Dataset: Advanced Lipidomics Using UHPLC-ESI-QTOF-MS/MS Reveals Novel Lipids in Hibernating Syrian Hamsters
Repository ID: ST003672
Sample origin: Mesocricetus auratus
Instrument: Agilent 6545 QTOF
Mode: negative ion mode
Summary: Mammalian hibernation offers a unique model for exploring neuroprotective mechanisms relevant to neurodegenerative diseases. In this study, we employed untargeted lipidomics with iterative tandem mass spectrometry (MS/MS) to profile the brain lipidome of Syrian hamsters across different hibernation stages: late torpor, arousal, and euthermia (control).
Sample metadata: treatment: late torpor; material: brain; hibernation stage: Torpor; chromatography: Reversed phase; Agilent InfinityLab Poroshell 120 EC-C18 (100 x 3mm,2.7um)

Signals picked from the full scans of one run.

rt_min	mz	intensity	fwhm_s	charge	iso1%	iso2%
0.73	116.907	4.4e4	3	-	-	-
0.73	118.904	4.2e4	2	-	-	-
0.73	120.901	1.3e4	3	-	-	-
0.73	137.034	8.2e3	4	-	-	-
0.73	161.045	7.9e3	4	-	-	-
0.74	118.992	7.4e4	3	1	2	-
0.74	162.982	2.3e4	2	1	4	-
0.74	955.971	1.8e4	4	1	18	33
0.74	267.073	7.9e3	3	1	14	-
0.74	220.941	7.1e3	1	-	-	-
0.75	179.056	6.0e4	3	1	6	-
0.75	124.007	4.1e4	3	-	-	-
0.75	112.986	1.2e4	2	-	-	-
0.75	1081.898	9.5e3	3	1	19	101
0.75	181.071	5.8e3	2	-	-	-
0.75	225.161	5.8e3	3	1	15	-
0.75	101.024	5.4e3	2	-	-	-
0.75	130.061	4.7e3	2	-	-	-
0.76	141.017	3.3e4	2	1	5	-
0.76	145.062	2.9e4	2	1	7	2
0.76	134.047	1.2e4	2	-	-	-
0.76	112.051	1.0e4	2	-	-	-
0.76	338.244	7.7e3	3	1	27	-
0.76	104.035	6.8e3	2	-	-	-
0.76	114.056	4.9e3	2	-	-	-
0.77	151.026	1.3e5	3	1	6	-
0.77	135.030	4.3e4	4	-	-	-
0.77	108.020	7.1e3	2	-	-	-
0.77	205.051	6.0e3	2	-	-	-
0.78	115.020	1.3e4	2	-	-	-
0.78	137.023	1.2e4	3	-	-	-
0.78	154.015	2.1e4	3	-	-	-
0.78	109.011	1.3e4	3	-	-	-
0.79	157.007	5.2e5	3	-	-	-
0.79	156.010	3.9e5	3	-	-	-
0.79	111.004	1.8e5	3	-	-	-
0.79	155.013	1.1e5	3	-	-	-
0.79	110.008	8.2e4	4	-	-	-
0.79	135.005	3.9e4	3	-	-	-
0.79	134.008	2.5e4	3	-	-	-
0.79	226.013	1.3e4	2	-	-	-
0.79	180.011	1.2e4	2	-	-	-
0.79	181.008	1.2e4	2	-	-	-
0.79	201.014	1.1e4	2	-	-	-
0.79	200.017	9.5e3	2	-	-	-
0.79	227.010	9.3e3	2	-	-	-
0.79	225.016	6.5e3	2	-	-	-
0.79	179.014	6.0e3	2	-	-	-
0.79	202.013	5.8e3	2	-	-	-
0.79	203.009	5.5e3	2	-	-	-
0.80	132.010	1.5e4	3	-	-	-
0.80	131.010	1.4e4	4	-	-	-
0.81	133.007	3.1e4	3	-	-	-
0.81	130.014	6.7e3	4	-	-	-
0.81	196.996	5.6e3	2	-	-	-
0.81	174.994	5.1e3	3	-	-	-
0.82	1006.009	4.8e3	7	1	31	-
0.83	168.972	2.6e4	3	1	10	13
0.83	161.006	6.5e3	5	-	-	-
0.83	167.975	6.2e3	4	-	-	-
0.83	100.968	6.3e4	4	-	-	-
0.85	151.995	1.0e4	8	-	-	-
0.86	152.992	1.8e4	8	-	-	-
0.88	138.019	7.4e3	3	1	11	-
0.92	213.055	4.6e3	6	1	22	-
0.97	179.071	8.1e3	3	1	13	-
0.98	265.157	5.7e3	2	-	-	-
1.03	223.028	8.3e3	3	1	18	15
1.03	239.060	5.3e3	3	-	-	-
1.06	473.218	1.5e4	3	1	26	6
1.23	265.147	7.4e3	3	1	12	-
1.48	199.170	1.2e4	3	1	17	-
1.68	122.969	3.2e4	116	-	-	-
1.99	325.217	5.0e3	4	1	27	-
2.14	225.160	5.7e3	208	-	-	-
2.15	227.201	7.6e4	4	1	14	2
2.16	524.278	2.3e4	4	1	29	6
2.24	500.278	2.1e4	4	1	26	6
2.37	253.217	8.8e4	8	1	17	-
2.39	409.235	1.4e4	4	1	28	6
2.40	327.234	1.9e6	3	1	20	2
2.40	283.243	1.3e4	4	1	24	4
2.40	491.238	4.6e3	4	1	25	-
2.48	241.217	1.0e4	6	1	18	-
2.57	303.234	3.2e6	4	1	21	2
2.57	385.236	1.9e4	4	1	25	4
2.57	467.238	5.7e3	4	1	28	-
2.57	401.216	4.7e3	4	1	27	91
2.59	554.346	2.2e4	4	1	30	6
2.60	241.217	5.4e4	3	1	15	2
2.66	279.233	1.7e5	4	1	17	-
2.66	361.259	7.0e3	3	1	24	-
2.68	452.277	1.4e4	3	1	23	4
2.74	423.251	1.2e4	7	1	26	8
2.76	580.362	1.3e4	4	1	31	8
2.77	406.296	8.0e3	3	1	26	-
2.79	329.248	2.6e4	3	1	21	3
2.82	267.232	1.1e4	5	1	18	-
2.85	599.319	4.7e3	4	1	39	10
2.86	478.293	1.7e4	4	1	27	4
2.90	329.248	1.4e5	3	1	20	3
2.90	528.309	5.2e3	4	1	29	8
2.95	461.291	1.2e4	4	1	31	7
2.98	305.248	7.0e4	4	1	19	2
3.04	437.290	1.7e4	3	1	24	5
3.07	255.234	3.2e6	4	1	17	2
3.07	337.235	2.1e4	4	1	28	4
3.07	419.239	6.8e3	4	1	20	-
3.07	353.215	5.0e3	4	1	27	62
3.07	511.473	7.6e3	3	1	33	10
3.13	355.263	5.9e3	3	1	24	-
3.15	305.248	4.6e4	4	1	20	3
3.17	358.295	4.9e3	4	1	24	-
3.21	462.298	8.9e3	4	1	31	6
3.27	281.250	3.4e6	4	1	19	-
3.27	363.251	2.5e4	4	1	19	-
3.27	445.254	8.1e3	5	1	28	-
3.27	563.504	7.0e3	3	1	37	13
3.27	379.231	6.8e3	5	1	27	60
3.31	331.264	4.0e5	4	1	22	2
3.36	384.311	1.6e4	5	1	24	5
3.39	389.291	1.3e5	3	1	22	4
3.41	269.248	2.0e4	4	1	17	-
3.44	582.377	6.8e3	4	1	41	8
3.53	389.291	1.0e6	3	1	22	3
3.53	269.248	6.1e4	4	1	18	2
3.53	480.309	4.2e4	3	1	26	4
3.53	349.275	3.0e4	3	1	22	-
3.53	365.246	1.4e4	3	1	20	30
3.53	562.312	7.3e3	4	1	28	7
3.53	375.272	6.0e3	4	1	32	50
3.53	585.509	5.5e3	4	1	37	10
3.56	415.306	5.0e3	4	1	26	-
3.57	307.263	5.0e4	8	1	20	3
3.63	357.279	5.0e3	3	1	25	-
3.68	415.306	1.9e4	3	1	24	-
3.69	295.264	9.8e3	6	1	21	-
3.82	403.306	5.1e3	4	1	23	-
3.87	333.279	1.9e4	4	1	22	4
3.88	464.314	7.6e3	4	-	-	-
3.92	242.175	5.5e3	4	1	15	-
3.94	403.306	2.7e4	3	1	21	3
3.97	283.265	4.0e6	4	1	20	2
3.97	365.267	3.2e4	4	1	20	3
3.97	447.270	1.2e4	4	1	27	5
3.97	381.247	9.5e3	4	1	29	54
3.97	567.535	8.9e3	3	1	42	9
3.97	529.273	6.6e3	4	1	29	6
4.03	359.295	2.5e4	3	1	23	4
4.09	309.280	3.2e5	4	1	19	2
4.15	399.311	3.1e4	4	1	23	4
4.19	417.323	7.4e5	3	1	22	3
4.19	393.277	2.5e4	3	1	21	33
4.19	377.306	1.1e4	3	1	20	-
4.19	641.571	7.7e3	3	1	46	14
4.20	940.000	2.2e4	207	-	-	-
4.26	941.003	4.7e3	207	-	-	-
4.30	378.310	1.3e4	5	1	16	-
4.31	141.016	1.7e4	259	-	-	-
4.31	335.295	1.4e4	5	1	26	4
4.31	277.184	1.2e4	4	-	-	-
4.31	223.027	1.2e4	3	-	-	-
4.31	239.060	7.0e3	3	1	26	16
4.31	468.303	5.9e3	83	1	50	15
4.31	417.324	4.9e6	4	1	31	5
4.31	393.277	1.2e5	3	1	20	29
4.31	403.304	1.6e4	4	1	29	29
4.31	441.264	1.6e4	4	1	26	15
4.31	641.571	1.4e4	6	1	42	12
4.31	425.305	1.1e4	3	1	21	5
4.31	325.183	1.1e4	5	1	22	6
4.31	613.540	1.0e4	6	1	36	10
4.31	291.199	9.7e3	4	1	22	-
4.31	311.168	9.4e3	5	1	20	7
4.31	305.215	8.6e3	4	1	16	7
4.31	723.595	8.4e3	3	1	49	11
4.31	419.263	7.6e3	5	1	34	9
4.31	339.199	7.4e3	6	1	27	8
4.31	423.310	6.8e3	4	-	-	-
4.31	437.273	6.8e3	5	1	29	37
4.32	377.306	5.7e4	5	-	-	-
4.33	100.933	2.2e4	185	-	-	-
4.34	467.303	1.6e4	84	-	-	-
4.36	465.307	1.0e4	120	-	-	-
4.36	459.326	1.0e4	38	1	37	-
4.38	297.279	2.1e4	3	1	23	2
4.39	443.337	7.5e3	3	1	27	7
4.67	431.337	8.4e3	3	1	30	8
4.79	311.295	5.4e4	4	1	20	3
4.81	223.027	7.7e3	4	1	20	8
4.81	239.060	5.3e3	3	1	22	17
4.86	337.311	4.5e4	4	1	23	3
4.93	445.353	1.4e4	4	1	30	7
4.97	1084.032	5.4e3	4	2	111	-
5.03	1063.027	1.7e4	4	2	110	-
5.03	1074.018	1.1e4	4	2	106	-
5.03	112.985	7.1e3	144	-	-	-
5.03	1115.018	5.2e3	4	2	129	-
5.03	468.282	4.9e3	15	-	-	-
5.04	363.326	5.6e3	5	1	37	-
5.08	445.353	1.6e5	4	1	24	4
5.08	421.308	5.5e3	4	1	33	39
5.25	325.311	6.0e3	6	1	23	-
5.32	351.326	9.1e3	4	1	26	-
5.37	941.003	5.2e3	172	-	-	-
5.42	928.470	7.8e3	5	2	95	-
5.44	223.027	6.7e3	4	1	16	13
5.51	917.479	2.1e4	10	2	89	-
5.51	958.481	6.8e3	5	2	102	-
5.52	152.992	7.0e3	238	-	-	-
5.80	339.326	2.0e4	6	1	26	5
5.83	881.517	8.4e3	4	1	43	14
5.86	365.342	1.1e4	5	1	32	-
6.00	857.518	7.3e4	4	1	44	13
6.00	939.521	6.4e3	5	1	55	15
6.12	473.384	2.3e4	5	1	29	5
6.14	883.533	3.5e4	6	1	51	14
6.17	1544.867	1.3e4	5	1	79	37
6.18	801.942	5.1e3	6	2	102	-
6.20	769.501	7.6e3	5	1	43	13
6.27	223.026	4.6e3	5	1	17	10
6.35	822.540	4.8e4	5	1	41	15
6.35	795.517	5.0e3	6	1	48	13
6.44	353.342	7.2e3	8	1	25	5
6.54	940.000	2.4e4	171	-	-	-
6.60	806.546	1.0e5	5	1	42	15
6.95	835.533	1.0e4	8	1	54	-
6.98	909.549	6.4e3	6	1	55	20
7.05	808.560	1.1e4	6	1	44	19
7.10	568.494	6.0e3	8	1	37	9
7.10	861.549	4.6e3	7	1	51	19
7.17	761.580	1.2e4	7	1	48	11
7.18	367.357	3.0e4	6	1	29	4
7.18	459.326	5.2e3	20	1	38	-
7.20	1049.554	8.1e3	5	1	54	22
7.22	967.552	1.7e4	6	1	51	16
7.24	885.551	3.3e5	6	1	48	12
7.25	596.471	1.1e4	5	1	33	11
7.25	305.215	7.0e3	8	1	15	9
7.25	339.199	6.9e3	15	1	24	-
7.25	118.924	2.4e4	6	-	-	-
7.25	747.517	2.3e4	6	1	44	12
7.25	465.307	1.1e4	13	1	32	-
7.25	311.168	9.0e3	11	-	-	-
7.26	479.323	3.4e4	8	1	33	12
7.26	277.184	1.1e4	9	-	-	-
7.26	579.393	8.4e3	12	1	46	-
7.27	122.969	4.6e4	7	-	-	-
7.27	291.199	8.0e3	8	1	22	-
7.28	325.183	9.0e3	16	-	-	-
7.29	938.513	1.8e4	11	1	53	-
7.29	1020.515	7.6e3	11	1	60	-
7.30	834.529	1.3e5	13	1	50	15
7.30	856.510	3.8e4	12	1	44	14
7.35	761.516	4.9e3	16	-	-	-
7.37	239.060	5.5e3	6	-	-	-
7.38	223.027	9.2e3	6	1	22	13
7.40	594.510	4.0e4	6	1	38	9
7.40	760.512	1.1e4	17	-	-	-
7.41	946.578	6.1e3	7	1	50	18
7.42	864.575	2.2e4	7	1	49	14
7.52	797.533	6.9e3	7	1	55	-
7.52	872.562	5.4e3	8	1	49	-
7.53	790.559	2.3e4	8	1	45	12
7.57	786.528	1.0e4	17	1	46	-
7.59	838.538	5.6e3	7	1	53	-
7.59	890.590	4.9e3	9	1	60	21
7.60	501.415	4.7e3	7	1	36	8
7.61	845.513	1.1e4	7	1	29	-
7.62	762.508	1.5e5	7	1	42	10
7.62	926.513	8.5e3	7	1	53	17
7.64	844.510	2.2e4	7	-	-	-
7.71	850.571	2.4e4	7	1	48	16
7.73	840.575	4.3e4	7	1	47	14
7.73	922.578	9.5e3	8	1	55	18
7.73	810.528	7.2e3	19	-	-	-
7.79	876.587	1.8e4	7	1	51	19
7.81	870.525	7.2e3	8	1	48	-
7.82	788.523	3.4e4	9	1	48	-
7.91	381.373	8.8e3	33	-	-	-
7.92	866.590	8.6e3	9	1	49	17
7.95	816.575	1.3e4	9	1	46	13
7.96	738.508	8.9e4	7	1	41	9
7.96	820.510	1.6e4	8	1	43	14
7.96	902.512	5.9e3	8	1	51	16
7.99	795.528	4.9e3	7	-	-	-
8.06	834.576	1.9e4	7	1	51	15
8.06	876.586	6.4e3	8	1	57	25
8.12	902.602	8.1e3	8	1	50	22
8.14	860.592	9.9e3	7	1	54	20
8.17	764.523	5.1e4	9	1	42	11
8.19	846.525	8.9e3	9	1	52	-
8.34	852.587	7.8e3	8	1	51	23
8.44	473.400	1.4e5	10	1	31	5
8.49	746.513	1.1e5	8	1	45	10
8.49	828.515	1.6e4	8	1	51	15
8.49	886.607	1.0e4	8	1	55	21
8.50	910.518	6.8e3	9	-	-	-
8.58	836.543	5.4e3	21	-	-	-
8.59	863.564	1.0e4	10	1	52	20
8.67	890.602	6.1e3	9	-	-	-
8.70	772.528	5.1e4	10	1	45	12
8.70	854.530	8.6e3	10	1	55	18
8.71	836.591	7.9e3	8	1	47	19
8.74	742.583	6.4e4	8	1	44	11
8.74	805.578	1.9e4	7	1	43	15
8.74	778.559	1.7e4	8	1	45	37
8.74	856.574	5.3e3	7	1	50	19
8.75	802.604	1.4e4	8	1	49	14
8.75	828.599	7.8e3	7	1	42	14
8.75	884.606	5.5e3	8	1	51	-
8.77	764.522	7.2e3	9	-	-	-
8.83	748.527	6.5e3	9	1	53	-
8.91	599.500	5.2e4	8	1	40	8
8.92	596.526	2.2e5	8	1	33	7
8.92	722.513	6.3e4	9	1	39	10
8.92	650.497	1.8e4	9	1	40	9
8.92	804.515	1.0e4	8	1	51	14
8.93	572.481	2.3e4	8	1	35	33
8.93	622.520	1.0e4	9	1	42	9
8.94	536.504	1.4e4	9	1	35	-
8.99	953.617	9.2e3	8	1	46	18
9.00	871.615	2.1e4	8	1	48	13
9.01	789.613	1.2e5	8	1	44	10
9.09	874.579	4.4e4	11	1	44	13
9.09	956.581	1.5e4	12	-	-	-
9.10	792.576	2.3e5	10	1	43	10
9.12	957.584	7.3e3	13	1	32	-
9.14	748.528	1.0e5	10	1	45	10
9.14	1038.584	5.3e3	13	1	60	21
9.18	830.530	1.0e4	10	1	48	-
9.18	838.559	5.0e3	14	1	57	-
9.26	395.389	1.1e4	27	-	-	-
9.30	786.609	2.1e4	9	1	49	14
9.30	892.606	9.7e3	8	1	55	20
9.31	788.544	1.2e4	24	1	44	-
9.31	726.588	5.3e3	9	-	-	-
9.34	676.512	3.0e4	11	1	42	9
9.34	648.535	1.7e4	10	1	39	-
9.35	625.516	3.7e4	11	1	41	10
9.36	622.543	7.4e5	9	1	40	8
9.36	562.520	3.9e4	9	1	35	7
9.36	598.496	2.4e4	11	1	40	37
9.39	900.594	5.6e4	14	-	-	-
9.39	818.592	3.1e5	13	1	45	11
9.39	579.393	5.3e3	55	1	46	-
9.41	982.597	1.9e4	15	1	49	14
9.42	901.597	2.6e4	14	1	27	7
9.44	1064.599	6.3e3	17	1	56	20
9.46	766.538	1.2e4	9	1	46	13
9.62	790.540	2.5e5	9	1	43	11
9.63	872.542	3.4e4	10	1	50	16
9.63	954.544	1.1e4	10	1	58	20
9.66	878.603	5.1e4	8	1	49	17
9.66	277.183	5.3e3	24	1	21	-
9.68	844.606	1.0e4	16	-	-	-
9.69	904.619	9.4e4	8	1	51	16
9.71	845.609	5.5e3	16	1	29	-
9.71	598.541	4.9e3	9	1	42	12
9.72	717.526	1.2e4	11	1	27	-
9.74	716.523	2.8e4	11	-	-	-
9.75	798.525	6.0e3	10	1	53	-
9.78	950.609	4.7e3	11	-	-	-
9.80	868.606	1.9e4	10	1	52	16
9.93	152.991	5.1e3	103	-	-	-
10.02	742.538	3.6e4	12	1	43	12
10.03	824.543	7.1e3	13	1	52	17
10.10	930.544	1.3e4	12	-	-	-
10.11	850.544	5.3e3	12	-	-	-
10.12	766.540	2.3e5	10	1	44	10
10.12	398.265	7.7e3	641	-	-	-
10.13	610.541	1.8e4	8	1	42	9
10.13	931.547	6.4e3	12	1	39	-
10.13	409.276	6.3e3	84	-	-	-
10.13	848.542	3.5e4	11	1	48	-
10.14	1012.547	5.4e3	12	-	-	-
10.16	862.607	1.8e4	9	1	51	19
10.18	888.624	1.5e5	9	1	51	17
10.43	941.003	4.9e3	119	-	-	-
10.53	880.618	4.0e4	10	1	47	18
10.57	907.636	5.0e3	11	1	39	-
10.59	906.633	9.0e3	11	-	-	-
10.74	750.543	2.3e4	11	1	48	-
10.74	168.971	4.9e3	80	-	-	-
10.87	774.544	7.8e4	10	1	46	-
10.88	938.549	5.1e3	12	1	61	-
10.89	856.546	1.2e4	12	1	56	-
10.93	892.618	1.4e4	11	1	54	-
10.99	699.519	7.7e3	12	-	-	-
11.01	804.611	5.1e3	15	-	-	-
11.03	858.561	6.9e3	13	1	54	-
11.06	776.559	3.4e4	12	1	42	-
11.06	864.623	1.2e4	8	1	53	18
11.08	700.527	2.9e4	11	1	42	10
11.08	782.531	5.7e3	11	1	45	14
11.09	940.000	2.4e4	122	-	-	-
11.10	890.639	3.4e4	8	1	52	-
11.12	118.924	1.6e4	104	-	-	-
11.18	770.615	1.4e5	7	1	43	10
11.18	830.635	3.0e4	7	1	48	-
